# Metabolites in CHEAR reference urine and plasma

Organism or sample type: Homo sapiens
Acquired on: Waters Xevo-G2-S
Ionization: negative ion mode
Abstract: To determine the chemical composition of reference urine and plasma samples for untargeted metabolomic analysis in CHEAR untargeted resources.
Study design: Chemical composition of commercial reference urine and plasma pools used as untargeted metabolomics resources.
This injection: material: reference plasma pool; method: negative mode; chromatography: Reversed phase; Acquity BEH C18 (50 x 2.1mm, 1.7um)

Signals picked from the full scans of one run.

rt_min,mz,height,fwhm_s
0.60,583.266,1.6e5,4
0.71,277.148,9.1e5,3
0.71,498.936,1.0e5,4
0.71,669.026,3.2e4,5
0.71,651.030,3.1e4,4
0.71,711.036,2.7e4,4
0.71,499.015,2.7e4,9
0.71,549.019,2.7e4,5
0.71,555.011,2.6e4,4
0.71,391.003,2.6e4,6
0.71,605.017,2.6e4,7
0.71,355.016,2.6e4,8
0.71,561.025,2.6e4,7
0.71,565.009,2.5e4,5
0.71,348.997,2.5e4,8
0.71,595.019,2.4e4,5
0.71,573.009,2.2e4,6
0.71,430.997,2.2e4,6
0.71,298.995,2.2e4,6
0.71,376.996,2.1e4,7
0.71,739.037,2.1e4,6
0.71,685.018,2.1e4,6
0.71,328.990,2.0e4,6
0.71,427.000,2.0e4,6
0.71,683.025,2.0e4,5
0.71,771.046,2.0e4,5
0.71,463.015,2.0e4,5
0.71,410.997,1.9e4,9
0.71,609.027,1.9e4,9
0.71,497.017,1.8e4,6
0.71,510.999,1.8e4,5
0.71,453.013,1.8e4,4
0.71,717.025,1.8e4,6
0.71,583.034,1.8e4,5
0.71,797.040,1.7e4,5
0.71,297.000,1.7e4,6
0.71,487.031,1.7e4,5
0.71,781.045,1.6e4,11
0.71,833.041,1.6e4,7
0.71,701.043,1.6e4,8
